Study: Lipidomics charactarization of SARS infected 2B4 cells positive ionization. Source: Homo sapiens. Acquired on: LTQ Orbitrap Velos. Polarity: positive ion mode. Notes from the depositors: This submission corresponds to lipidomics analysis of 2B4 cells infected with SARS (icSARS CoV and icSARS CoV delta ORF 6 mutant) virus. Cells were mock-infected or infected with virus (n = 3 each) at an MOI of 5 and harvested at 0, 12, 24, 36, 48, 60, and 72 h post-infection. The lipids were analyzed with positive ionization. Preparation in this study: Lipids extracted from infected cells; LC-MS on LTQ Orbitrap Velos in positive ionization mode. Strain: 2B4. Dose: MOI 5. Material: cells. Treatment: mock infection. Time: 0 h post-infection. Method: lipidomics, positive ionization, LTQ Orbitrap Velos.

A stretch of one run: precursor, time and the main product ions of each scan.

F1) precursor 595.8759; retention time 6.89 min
108.044 -> 999
184.071 -> 120
224.887 -> 72
376.083 -> 79
409.109 -> 73
502.096 -> 191
503.104 -> 143
520.913 -> 172
577.151 -> 152
578.005 -> 163

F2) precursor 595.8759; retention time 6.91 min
482.051 -> 147
503.095 -> 172
551.162 -> 170
552.273 -> 148
554.825 -> 999
572.915 -> 167
577.443 -> 677
578.275 -> 961
578.961 -> 973
587.404 -> 194

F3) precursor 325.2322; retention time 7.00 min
150.998 -> 21
165.047 -> 72
209.046 -> 82
211.079 -> 365
233.120 -> 29
255.090 -> 999
279.147 -> 59
307.116 -> 178
308.089 -> 43

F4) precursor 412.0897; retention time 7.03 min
323.241 -> 269
330.022 -> 203
370.192 -> 125
370.946 -> 117
376.258 -> 117
393.272 -> 178
394.206 -> 843
395.128 -> 999
396.065 -> 121
403.428 -> 141

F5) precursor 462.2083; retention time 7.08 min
367.871 -> 73
416.250 -> 37
418.336 -> 55
420.220 -> 37
421.020 -> 70
427.155 -> 107
432.308 -> 68
444.113 -> 394
445.084 -> 999
453.023 -> 85

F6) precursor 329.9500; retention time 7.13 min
254.147 -> 92
284.116 -> 79
288.900 -> 263
293.109 -> 100
294.212 -> 79
295.169 -> 74
311.195 -> 999
312.122 -> 877
313.103 -> 740
320.322 -> 90

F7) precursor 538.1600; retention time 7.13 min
149.043 -> 701
281.049 -> 547
283.046 -> 596
299.059 -> 863
300.059 -> 390
301.056 -> 999
417.031 -> 697
460.946 -> 632
521.913 -> 510
522.913 -> 394

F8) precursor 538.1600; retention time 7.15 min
281.048 -> 72
282.098 -> 42
283.048 -> 90
477.959 -> 63
496.892 -> 74
497.931 -> 38
505.125 -> 283
520.089 -> 366
521.113 -> 999
521.887 -> 104

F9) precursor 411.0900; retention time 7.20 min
265.197 -> 70
297.056 -> 141
317.187 -> 72
350.967 -> 157
367.158 -> 80
369.201 -> 177
375.231 -> 100
393.130 -> 999
394.082 -> 236
402.337 -> 186

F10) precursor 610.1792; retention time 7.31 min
149.043 -> 132
221.082 -> 254
239.093 -> 115
281.049 -> 138
285.007 -> 367
299.059 -> 190
355.067 -> 999
400.981 -> 84
418.992 -> 79
425.323 -> 80

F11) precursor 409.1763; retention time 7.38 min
159.977 -> 999
250.080 -> 595
274.117 -> 172
295.042 -> 153
335.132 -> 299
367.977 -> 154
381.253 -> 103
391.179 -> 940
392.140 -> 161
400.723 -> 104

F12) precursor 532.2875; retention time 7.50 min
445.104 -> 318
488.180 -> 199
497.265 -> 220
501.244 -> 144
502.255 -> 383
504.093 -> 203
514.147 -> 967
515.208 -> 999
522.841 -> 208
523.884 -> 233

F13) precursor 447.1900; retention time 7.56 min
119.085 -> 999
120.088 -> 500
133.064 -> 280
134.067 -> 109
149.058 -> 347
150.062 -> 198
151.072 -> 94
221.149 -> 76
343.013 -> 81
361.022 -> 192

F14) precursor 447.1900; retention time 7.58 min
119.030 -> 177
120.100 -> 84
174.874 -> 84
333.044 -> 85
401.179 -> 90
417.260 -> 118
429.207 -> 793
430.141 -> 180
431.069 -> 999
438.869 -> 75

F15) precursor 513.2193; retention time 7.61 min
398.954 -> 199
445.212 -> 171
453.098 -> 167
469.326 -> 164
471.867 -> 651
483.238 -> 445
489.764 -> 118
495.099 -> 999
496.037 -> 601
503.906 -> 137

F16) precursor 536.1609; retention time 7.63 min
149.044 -> 455
167.054 -> 139
221.083 -> 125
223.062 -> 85
281.049 -> 649
299.059 -> 999
344.973 -> 296
359.025 -> 144
415.033 -> 378
520.914 -> 261

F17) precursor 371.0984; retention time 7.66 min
91.057 -> 123
165.087 -> 307
195.097 -> 89
233.149 -> 145
256.158 -> 86
285.007 -> 999
301.116 -> 250
343.069 -> 156
353.172 -> 123
355.067 -> 367

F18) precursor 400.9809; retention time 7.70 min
201.116 -> 192
265.052 -> 188
281.127 -> 168
329.140 -> 285
355.121 -> 131
371.243 -> 211
382.252 -> 167
383.163 -> 999
384.200 -> 153
385.918 -> 200

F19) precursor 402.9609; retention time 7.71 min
151.023 -> 112
283.261 -> 901
284.263 -> 170
326.037 -> 122
344.974 -> 615
345.973 -> 576
383.472 -> 90
384.056 -> 167
385.061 -> 254
386.928 -> 999

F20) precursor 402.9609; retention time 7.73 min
283.153 -> 271
309.108 -> 129
325.110 -> 105
359.193 -> 128
367.302 -> 129
384.336 -> 348
385.174 -> 999
386.087 -> 326
387.293 -> 107
387.976 -> 327

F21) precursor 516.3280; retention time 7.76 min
456.196 -> 120
474.881 -> 271
475.942 -> 140
480.352 -> 99
481.320 -> 293
486.260 -> 153
498.244 -> 917
499.253 -> 999
506.968 -> 125
508.074 -> 129

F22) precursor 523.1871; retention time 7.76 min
108.044 -> 999
119.085 -> 223
149.058 -> 196
184.072 -> 592
438.145 -> 280
463.924 -> 420
464.926 -> 249
481.939 -> 172
487.262 -> 221
504.989 -> 267

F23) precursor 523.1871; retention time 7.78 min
443.210 -> 124
463.185 -> 64
467.196 -> 95
487.378 -> 68
488.242 -> 146
504.308 -> 165
505.229 -> 999
506.177 -> 744
514.387 -> 99
523.193 -> 310

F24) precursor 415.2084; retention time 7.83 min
119.030 -> 999
126.976 -> 73
132.983 -> 50
227.163 -> 33
247.156 -> 31
277.131 -> 79
279.053 -> 42
295.070 -> 290
397.144 -> 225
398.120 -> 45

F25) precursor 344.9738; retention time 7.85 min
213.135 -> 42
241.129 -> 73
285.104 -> 69
301.122 -> 41
309.207 -> 46
315.092 -> 58
326.185 -> 135
327.158 -> 999
328.186 -> 142
328.958 -> 86

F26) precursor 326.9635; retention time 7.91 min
233.088 -> 106
250.992 -> 531
256.169 -> 64
257.071 -> 135
281.154 -> 288
291.154 -> 81
297.011 -> 70
308.257 -> 142
309.130 -> 999
310.126 -> 63

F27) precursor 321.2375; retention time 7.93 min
221.172 -> 63
251.111 -> 999
261.168 -> 25
275.175 -> 28
279.154 -> 102
285.166 -> 23
291.152 -> 78
292.977 -> 33
303.142 -> 250
304.095 -> 79

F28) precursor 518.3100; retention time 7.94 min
119.085 -> 358
190.812 -> 127
315.105 -> 710
333.072 -> 164
406.425 -> 118
442.190 -> 160
473.067 -> 140
490.096 -> 393
491.084 -> 258
501.069 -> 999

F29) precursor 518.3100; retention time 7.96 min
377.223 -> 162
431.142 -> 228
442.148 -> 608
476.758 -> 168
477.814 -> 223
483.212 -> 404
488.174 -> 153
500.228 -> 906
501.167 -> 999
509.704 -> 286

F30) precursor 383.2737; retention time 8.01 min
165.023 -> 299
209.027 -> 256
247.119 -> 117
269.102 -> 999
291.137 -> 22
313.125 -> 477
337.184 -> 63
365.179 -> 61

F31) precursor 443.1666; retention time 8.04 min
119.050 -> 600
132.993 -> 133
158.938 -> 143
279.098 -> 135
291.087 -> 161
293.094 -> 173
309.081 -> 824
413.234 -> 270
425.148 -> 999
426.149 -> 146

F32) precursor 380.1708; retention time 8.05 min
107.966 -> 77
180.978 -> 112
198.988 -> 133
213.052 -> 77
242.953 -> 102
255.026 -> 96
265.175 -> 226
286.068 -> 104
299.014 -> 999
309.199 -> 174

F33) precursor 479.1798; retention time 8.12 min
119.035 -> 357
251.109 -> 272
279.125 -> 206
343.054 -> 98
361.169 -> 167
397.162 -> 308
419.151 -> 131
449.242 -> 90
461.105 -> 999
462.083 -> 410

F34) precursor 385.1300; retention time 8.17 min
165.087 -> 999
166.080 -> 77
166.091 -> 423
181.118 -> 84
202.961 -> 257
209.113 -> 56
220.971 -> 395
248.169 -> 72
269.170 -> 146
270.173 -> 229

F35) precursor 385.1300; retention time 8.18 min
165.145 -> 32
166.050 -> 23
210.059 -> 23
220.948 -> 107
269.141 -> 57
270.159 -> 112
303.009 -> 999
313.186 -> 24
314.175 -> 59
367.183 -> 59

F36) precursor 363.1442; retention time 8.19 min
151.071 -> 141
233.149 -> 211
251.045 -> 999
281.171 -> 96
293.169 -> 133
307.107 -> 811
326.963 -> 93
344.974 -> 904
345.105 -> 114
345.143 -> 93

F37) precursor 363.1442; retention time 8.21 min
99.058 -> 94
247.127 -> 236
293.088 -> 95
307.077 -> 698
317.198 -> 122
319.211 -> 85
327.101 -> 354
335.121 -> 91
345.114 -> 999
346.108 -> 150

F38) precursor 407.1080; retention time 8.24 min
198.963 -> 257
242.953 -> 612
281.041 -> 71
325.030 -> 999
407.108 -> 634

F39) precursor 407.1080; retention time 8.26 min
242.921 -> 39
325.002 -> 999
351.031 -> 44
361.218 -> 72
363.249 -> 45
371.154 -> 43
389.131 -> 462
390.162 -> 110
398.142 -> 48
398.918 -> 39

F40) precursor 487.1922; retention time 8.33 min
119.027 -> 999
351.248 -> 47
367.118 -> 47
441.272 -> 60
443.213 -> 76
451.145 -> 60
457.077 -> 79
469.234 -> 504
470.165 -> 136
478.142 -> 56

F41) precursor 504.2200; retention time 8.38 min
385.217 -> 44
431.261 -> 88
444.243 -> 29
445.196 -> 27
460.311 -> 33
469.299 -> 204
486.253 -> 227
487.217 -> 999
495.095 -> 30
495.834 -> 50

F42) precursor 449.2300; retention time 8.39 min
147.116 -> 21
260.990 -> 134
337.021 -> 728
393.083 -> 999

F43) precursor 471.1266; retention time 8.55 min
371.233 -> 184
401.287 -> 188
411.195 -> 216
425.220 -> 126
427.216 -> 105
435.239 -> 150
441.217 -> 529
453.166 -> 999
454.257 -> 247
462.175 -> 154

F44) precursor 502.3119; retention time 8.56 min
119.084 -> 999
120.088 -> 278
121.027 -> 255
133.063 -> 229
233.149 -> 107
263.045 -> 113
395.065 -> 110
409.105 -> 163
442.221 -> 276
485.122 -> 193

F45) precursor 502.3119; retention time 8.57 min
361.293 -> 373
415.270 -> 91
429.058 -> 256
456.265 -> 155
459.279 -> 114
467.313 -> 153
472.288 -> 350
484.173 -> 999
485.244 -> 820
493.359 -> 312

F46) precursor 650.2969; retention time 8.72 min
439.242 -> 164
465.356 -> 298
569.341 -> 225
587.272 -> 252
606.316 -> 264
607.290 -> 188
615.292 -> 999
632.355 -> 972
633.295 -> 836
634.308 -> 179

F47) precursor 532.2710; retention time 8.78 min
397.257 -> 36
413.164 -> 70
415.272 -> 39
441.192 -> 251
453.232 -> 86
459.134 -> 149
497.238 -> 999
514.333 -> 158
515.247 -> 957
523.693 -> 38

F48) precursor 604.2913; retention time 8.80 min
469.205 -> 79
485.182 -> 90
487.242 -> 44
513.191 -> 494
525.239 -> 57
531.158 -> 160
543.263 -> 82
569.262 -> 999
586.249 -> 61
587.238 -> 483

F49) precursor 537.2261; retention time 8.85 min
281.049 -> 72
282.049 -> 67
299.059 -> 111
300.059 -> 122
416.034 -> 72
437.137 -> 69
452.161 -> 999
481.164 -> 659
520.914 -> 339
521.914 -> 114

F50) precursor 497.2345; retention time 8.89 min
221.126 -> 63
273.041 -> 355
395.135 -> 185
396.186 -> 114
397.211 -> 999
441.161 -> 528
461.176 -> 54
478.354 -> 157
479.240 -> 899
480.198 -> 199

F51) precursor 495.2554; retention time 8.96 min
221.064 -> 272
271.034 -> 67
277.100 -> 52
327.107 -> 87
347.258 -> 52
377.165 -> 61
395.217 -> 999
439.199 -> 67
477.231 -> 958
478.164 -> 125

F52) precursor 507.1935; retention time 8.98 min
427.136 -> 319
447.162 -> 35
451.154 -> 35
461.260 -> 32
472.170 -> 103
477.042 -> 39
488.350 -> 26
489.219 -> 172
490.142 -> 999
498.520 -> 31

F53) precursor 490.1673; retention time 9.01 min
119.039 -> 700
133.023 -> 202
265.085 -> 143
396.126 -> 361
413.230 -> 159
427.199 -> 179
444.167 -> 186
455.267 -> 157
472.137 -> 999
473.210 -> 368

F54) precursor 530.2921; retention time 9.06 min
389.292 -> 252
428.269 -> 106
454.269 -> 129
484.207 -> 453
495.324 -> 484
511.544 -> 113
512.261 -> 931
513.270 -> 999
521.049 -> 176
522.087 -> 123

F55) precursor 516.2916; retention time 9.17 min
429.119 -> 147
460.257 -> 251
470.188 -> 158
472.002 -> 135
473.192 -> 134
481.205 -> 418
486.223 -> 115
498.256 -> 999
499.170 -> 964
507.496 -> 188

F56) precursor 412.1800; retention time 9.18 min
107.048 -> 230
111.043 -> 272
133.064 -> 999
134.067 -> 553
211.074 -> 439
212.077 -> 166
245.149 -> 127
305.115 -> 153
317.115 -> 628
318.118 -> 347

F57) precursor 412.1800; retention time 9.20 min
133.011 -> 83
134.031 -> 51
209.065 -> 168
227.016 -> 670
243.153 -> 31
244.065 -> 49
356.103 -> 28
393.266 -> 22
394.243 -> 221
395.139 -> 999

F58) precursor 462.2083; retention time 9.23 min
311.150 -> 28
380.021 -> 30
402.170 -> 28
416.276 -> 31
427.146 -> 58
431.304 -> 41
444.141 -> 346
445.146 -> 999
445.898 -> 29
453.907 -> 31

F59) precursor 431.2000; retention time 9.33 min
119.074 -> 939
135.050 -> 999
267.142 -> 138
281.150 -> 424
295.094 -> 232
311.108 -> 232
319.043 -> 146
320.131 -> 215
343.155 -> 126
413.206 -> 531

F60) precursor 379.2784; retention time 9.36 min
233.137 -> 52
265.141 -> 999
303.206 -> 142
309.135 -> 624
323.136 -> 51
333.201 -> 174
343.157 -> 73
349.319 -> 99
361.169 -> 300
362.184 -> 94

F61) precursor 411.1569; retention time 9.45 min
132.992 -> 942
237.064 -> 224
243.047 -> 759
261.053 -> 255
293.100 -> 412
305.080 -> 152
317.090 -> 482
355.161 -> 329
393.200 -> 999
394.186 -> 155

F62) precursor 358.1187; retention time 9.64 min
149.022 -> 66
269.199 -> 120
277.089 -> 136
294.109 -> 132
295.096 -> 533
312.104 -> 705
322.100 -> 52
340.111 -> 999
341.121 -> 200
342.010 -> 63

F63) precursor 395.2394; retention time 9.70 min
83.040 -> 48
201.038 -> 154
203.077 -> 56
221.058 -> 999
277.137 -> 411
295.136 -> 70
339.159 -> 400
347.203 -> 105
377.182 -> 214
395.237 -> 204

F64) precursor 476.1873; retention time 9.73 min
119.033 -> 999
251.101 -> 287
279.080 -> 255
356.057 -> 196
399.167 -> 244
413.199 -> 283
420.233 -> 262
430.215 -> 788
458.215 -> 357
459.213 -> 444

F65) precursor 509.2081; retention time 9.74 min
133.064 -> 81
184.072 -> 106
237.111 -> 146
381.163 -> 180
424.166 -> 999
431.191 -> 111
453.169 -> 477
465.182 -> 70
491.211 -> 78
509.210 -> 913

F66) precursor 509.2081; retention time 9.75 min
381.115 -> 999
382.265 -> 83
411.267 -> 89
424.152 -> 241
453.166 -> 485
463.259 -> 121
474.190 -> 195
481.188 -> 97
491.210 -> 884
492.179 -> 930

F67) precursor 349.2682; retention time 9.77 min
197.138 -> 59
235.103 -> 71
255.020 -> 36
279.137 -> 999
303.166 -> 109
305.176 -> 96
317.071 -> 315
321.199 -> 44
331.164 -> 197
332.153 -> 30

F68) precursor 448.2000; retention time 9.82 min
235.033 -> 72
388.177 -> 78
392.105 -> 89
402.190 -> 85
413.179 -> 147
429.276 -> 111
430.195 -> 780
431.171 -> 999
432.022 -> 136
439.144 -> 72

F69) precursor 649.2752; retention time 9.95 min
512.182 -> 383
514.220 -> 295
530.152 -> 685
532.239 -> 259
558.176 -> 999
576.124 -> 940
588.218 -> 291
614.296 -> 528
631.405 -> 914
632.334 -> 968

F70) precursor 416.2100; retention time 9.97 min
91.069 -> 36
119.062 -> 999
120.048 -> 568
127.021 -> 88
133.019 -> 56
277.097 -> 50
278.078 -> 73
280.094 -> 34
295.096 -> 168
296.098 -> 269

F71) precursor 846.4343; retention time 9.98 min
415.141 -> 999
432.247 -> 592
507.339 -> 146
586.665 -> 110
661.014 -> 159
661.732 -> 663
793.354 -> 90
828.567 -> 392
829.447 -> 209
846.422 -> 75

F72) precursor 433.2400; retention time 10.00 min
135.039 -> 116
236.038 -> 84
299.086 -> 93
320.875 -> 195
322.755 -> 191
363.224 -> 92
377.203 -> 120
397.159 -> 83
415.145 -> 796
416.186 -> 999

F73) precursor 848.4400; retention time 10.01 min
649.623 -> 381
663.624 -> 861
747.572 -> 243
761.509 -> 207
767.354 -> 207
785.292 -> 230
813.397 -> 559
829.629 -> 165
830.496 -> 999
831.373 -> 604

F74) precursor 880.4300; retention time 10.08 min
450.150 -> 276
665.274 -> 999
666.078 -> 131
695.495 -> 120
711.294 -> 88
793.522 -> 60
844.848 -> 101
845.520 -> 265
862.418 -> 310
863.329 -> 238

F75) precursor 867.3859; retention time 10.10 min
437.193 -> 999
453.177 -> 394
585.592 -> 136
607.632 -> 115
625.697 -> 40
682.623 -> 59
807.487 -> 41
832.581 -> 44
849.336 -> 205
850.379 -> 95

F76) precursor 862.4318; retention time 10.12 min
602.466 -> 211
651.615 -> 207
677.542 -> 873
695.502 -> 383
761.531 -> 113
764.773 -> 134
816.308 -> 115
827.477 -> 999
844.430 -> 951
845.328 -> 594

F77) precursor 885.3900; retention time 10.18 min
253.934 -> 50
283.016 -> 999
340.036 -> 59
361.811 -> 59
376.977 -> 55
453.182 -> 170
454.186 -> 324
455.192 -> 210
603.529 -> 205
757.062 -> 55

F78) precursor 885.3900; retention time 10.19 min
282.953 -> 253
453.161 -> 715
454.140 -> 999
455.163 -> 659
603.532 -> 64
625.525 -> 420
734.370 -> 33
850.375 -> 32
867.380 -> 59
868.438 -> 37

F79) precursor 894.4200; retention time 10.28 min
282.954 -> 246
611.587 -> 607
612.563 -> 694
633.474 -> 250
634.501 -> 451
652.631 -> 254
759.397 -> 207
859.504 -> 999
876.476 -> 968
877.562 -> 966

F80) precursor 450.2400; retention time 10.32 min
237.150 -> 57
393.122 -> 56
394.092 -> 189
395.211 -> 53
404.320 -> 72
415.164 -> 90
431.207 -> 53
432.332 -> 519
433.209 -> 999
450.235 -> 144

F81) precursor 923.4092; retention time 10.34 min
283.051 -> 74
639.394 -> 72
649.643 -> 86
663.530 -> 839
773.466 -> 76
775.437 -> 96
879.457 -> 80
905.508 -> 709
906.618 -> 225
923.421 -> 999

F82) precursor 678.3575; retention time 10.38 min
184.010 -> 138
493.244 -> 272
573.521 -> 23
622.372 -> 34
632.351 -> 26
642.485 -> 25
643.384 -> 69
659.691 -> 22
660.419 -> 285
661.415 -> 999

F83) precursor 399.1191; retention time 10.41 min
119.038 -> 274
187.102 -> 97
213.027 -> 94
249.079 -> 234
297.136 -> 203
299.131 -> 186
329.133 -> 91
363.215 -> 83
381.196 -> 758
399.123 -> 999

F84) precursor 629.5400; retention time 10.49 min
267.219 -> 61
271.203 -> 115
289.178 -> 82
341.272 -> 999
342.282 -> 836
343.287 -> 509
345.243 -> 347
518.298 -> 62
611.278 -> 158
612.308 -> 187

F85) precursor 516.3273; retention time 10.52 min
293.192 -> 80
375.212 -> 195
415.271 -> 138
416.168 -> 57
460.317 -> 59
470.252 -> 78
481.272 -> 172
486.275 -> 110
498.267 -> 372
499.247 -> 999

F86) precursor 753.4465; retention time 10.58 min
233.168 -> 294
279.125 -> 147
293.231 -> 369
339.203 -> 989
437.243 -> 133
693.462 -> 991
707.435 -> 67
718.385 -> 97
735.428 -> 307
736.443 -> 999

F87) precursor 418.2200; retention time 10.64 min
119.041 -> 999
120.041 -> 996
121.035 -> 312
126.986 -> 67
279.069 -> 74
280.065 -> 76
296.109 -> 61
297.099 -> 253
298.090 -> 280
400.231 -> 53

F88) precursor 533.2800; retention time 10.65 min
119.018 -> 543
235.062 -> 554
236.059 -> 776
307.064 -> 482
308.054 -> 738
398.142 -> 576
399.159 -> 571
412.152 -> 926
413.148 -> 999
515.255 -> 764

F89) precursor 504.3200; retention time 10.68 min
385.167 -> 47
415.228 -> 213
417.221 -> 45
419.219 -> 116
430.277 -> 68
458.348 -> 56
459.364 -> 103
469.237 -> 318
486.315 -> 228
487.273 -> 999

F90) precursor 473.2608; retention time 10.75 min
119.041 -> 115
279.140 -> 122
385.255 -> 148
399.180 -> 999
403.131 -> 414
413.218 -> 107
417.228 -> 91
427.179 -> 408
455.217 -> 686
456.220 -> 337

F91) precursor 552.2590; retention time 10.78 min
120.076 -> 110
137.975 -> 360
411.252 -> 50
415.252 -> 91
479.255 -> 70
516.233 -> 107
517.302 -> 83
534.261 -> 999
535.260 -> 210
543.552 -> 44

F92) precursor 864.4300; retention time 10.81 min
603.581 -> 107
653.636 -> 737
665.631 -> 357
679.710 -> 999
728.518 -> 168
805.269 -> 214
829.392 -> 116
832.431 -> 109
846.515 -> 660
847.716 -> 882

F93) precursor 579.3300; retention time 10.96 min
209.068 -> 27
393.199 -> 26
394.226 -> 61
543.434 -> 34
544.302 -> 999
544.915 -> 43
561.302 -> 30
562.324 -> 173

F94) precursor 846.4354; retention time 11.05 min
415.262 -> 999
432.237 -> 494
507.281 -> 44
650.505 -> 42
661.853 -> 216
745.612 -> 53
755.390 -> 43
811.445 -> 121
828.420 -> 190
829.222 -> 108

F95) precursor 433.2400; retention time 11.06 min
209.041 -> 113
265.125 -> 76
297.186 -> 40
298.141 -> 90
299.091 -> 140
320.848 -> 22
377.076 -> 32
415.185 -> 181
416.195 -> 999

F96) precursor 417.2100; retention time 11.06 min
119.036 -> 999
120.026 -> 712
121.053 -> 196
126.989 -> 66
278.141 -> 53
279.082 -> 77
295.063 -> 46
296.079 -> 189
297.090 -> 267
399.148 -> 69

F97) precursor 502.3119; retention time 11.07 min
361.279 -> 126
373.211 -> 64
391.178 -> 57
415.188 -> 159
429.221 -> 100
447.267 -> 45
456.302 -> 53
467.323 -> 67
484.291 -> 252
485.309 -> 999

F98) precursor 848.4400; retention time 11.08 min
222.019 -> 298
415.201 -> 326
416.193 -> 929
417.300 -> 357
649.520 -> 474
663.685 -> 309
747.609 -> 999
813.547 -> 226
830.503 -> 559
831.441 -> 289

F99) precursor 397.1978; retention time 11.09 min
119.038 -> 999
132.997 -> 58
229.059 -> 26
247.061 -> 48
263.082 -> 151
277.059 -> 52
283.093 -> 128
327.133 -> 60
351.168 -> 25
379.205 -> 49

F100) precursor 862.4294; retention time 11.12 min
522.020 -> 176
677.659 -> 999
728.598 -> 211
775.713 -> 161
809.576 -> 199
827.379 -> 385
830.199 -> 197
844.764 -> 433
845.491 -> 299
852.456 -> 164
